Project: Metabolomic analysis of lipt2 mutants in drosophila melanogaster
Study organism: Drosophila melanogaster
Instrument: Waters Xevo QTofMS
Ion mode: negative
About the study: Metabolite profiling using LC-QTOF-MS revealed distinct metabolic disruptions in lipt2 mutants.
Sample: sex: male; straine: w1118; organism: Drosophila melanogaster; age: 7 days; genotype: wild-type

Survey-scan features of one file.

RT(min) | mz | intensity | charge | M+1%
0.80 | 73.028 | 1.2e1 | - | -
0.82 | 151.059 | 2.0e1 | - | -
0.86 | 628.180 | 2.9e1 | - | -
0.86 | 443.139 | 1.5e1 | - | -
0.87 | 228.062 | 3.1e1 | - | -
0.88 | 702.187 | 3.0e1 | - | -
0.91 | 72.944 | 3.0e1 | - | -
0.91 | 200.096 | 1.2e1 | - | -
0.91 | 118.055 | 6.1e0 | - | -
0.92 | 187.010 | 1.1e1 | - | -
0.92 | 220.029 | 8.8e0 | - | -
0.92 | 100.936 | 7.1e0 | - | -
0.92 | 172.014 | 5.1e0 | - | -
0.92 | 485.104 | 3.0e0 | - | -
0.93 | 116.929 | 1.6e1 | - | -
0.93 | 172.829 | 3.0e0 | - | -
0.95 | 158.992 | 2.3e1 | - | -
0.95 | 108.907 | 1.2e1 | - | -
0.95 | 176.983 | 9.1e0 | - | -
0.95 | 195.818 | 5.1e0 | - | -
0.96 | 157.996 | 1.1e1 | - | -
0.98 | 110.899 | 8.1e0 | - | -
0.99 | 187.005 | 1.3e1 | - | -
1.00 | 182.967 | 2.0e0 | - | -
1.01 | 213.942 | 8.1e0 | - | -
1.03 | 154.064 | 1.6e1 | - | -
1.03 | 112.985 | 1.1e1 | - | -
1.03 | 128.955 | 9.9e0 | - | -
1.06 | 94.927 | 4.1e0 | - | -
1.07 | 111.019 | 1.6e1 | - | -
1.09 | 200.093 | 1.4e1 | - | -
1.09 | 112.893 | 5.4e0 | - | -
1.09 | 117.929 | 4.1e0 | - | -
1.10 | 72.943 | 2.4e1 | - | -
1.12 | 118.927 | 1.6e1 | - | -
1.12 | 172.833 | 6.4e0 | - | -
1.12 | 120.925 | 6.1e0 | - | -
1.13 | 108.900 | 1.6e1 | - | -
1.13 | 78.960 | 1.4e1 | - | -
1.13 | 240.965 | 1.2e1 | - | -
1.13 | 202.095 | 8.1e0 | - | -
1.14 | 218.032 | 1.5e1 | - | -
1.14 | 128.961 | 1.4e1 | - | -
1.14 | 215.035 | 1.4e1 | - | -
1.14 | 60.017 | 7.1e0 | - | -
1.15 | 242.080 | 3.0e1 | - | -
1.15 | 200.097 | 1.3e1 | - | -
1.15 | 341.114 | 4.1e0 | - | -
1.16 | 124.004 | 1.0e1 | - | -
1.16 | 228.069 | 7.1e0 | - | -
1.16 | 135.897 | 4.1e0 | - | -
1.17 | 134.892 | 1.8e1 | - | -
1.17 | 102.955 | 5.1e0 | - | -
1.19 | 116.972 | 1.6e1 | - | -
1.19 | 156.093 | 4.1e0 | - | -
1.20 | 114.059 | 1.8e1 | - | -
1.20 | 170.830 | 8.1e0 | - | -
1.20 | 112.983 | 8.1e0 | - | -
1.21 | 158.988 | 3.0e1 | - | -
1.21 | 142.023 | 8.1e0 | - | -
1.21 | 120.930 | 7.1e0 | - | -
1.21 | 244.957 | 3.0e0 | - | -
1.22 | 71.019 | 5.1e0 | - | -
1.23 | 110.901 | 1.8e1 | - | -
1.23 | 146.081 | 1.2e1 | - | -
1.24 | 125.035 | 4.1e0 | - | -
1.26 | 154.063 | 5.1e0 | - | -
1.26 | 377.100 | 4.1e0 | - | -
1.26 | 141.926 | 2.0e0 | - | -
1.29 | 118.925 | 2.2e1 | - | -
1.29 | 74.939 | 2.0e0 | - | -
1.30 | 132.947 | 2.1e1 | - | -
1.31 | 128.961 | 1.7e1 | - | -
1.33 | 144.972 | 7.1e0 | - | -
1.33 | 341.102 | 6.1e0 | - | -
1.33 | 120.932 | 5.1e0 | - | -
1.34 | 92.926 | 5.8e0 | - | -
1.35 | 94.922 | 3.0e0 | - | -
1.37 | 201.025 | 1.0e1 | - | -
1.38 | 132.945 | 2.4e1 | - | -
1.38 | 228.062 | 8.1e0 | - | -
1.38 | 200.099 | 7.1e0 | - | -
1.40 | 181.069 | 1.4e1 | - | -
1.41 | 119.038 | 1.2e1 | - | -
1.41 | 134.894 | 8.1e0 | - | -
1.41 | 322.961 | 6.1e0 | - | -
1.42 | 237.984 | 6.1e0 | - | -
1.43 | 157.992 | 2.2e1 | - | -
1.44 | 92.932 | 6.1e0 | - | -
1.45 | 116.928 | 2.1e1 | - | -
1.45 | 110.899 | 1.4e1 | - | -
1.45 | 112.987 | 1.1e1 | - | -
1.49 | 60.019 | 4.6e0 | - | -
1.50 | 114.053 | 7.1e0 | - | -
1.50 | 215.030 | 6.1e0 | - | -
1.52 | 156.099 | 8.1e0 | - | -
1.52 | 144.971 | 7.1e0 | - | -
1.55 | 118.926 | 1.9e1 | - | -
1.57 | 118.922 | 2.2e1 | - | -
1.58 | 377.084 | 3.0e0 | - | -
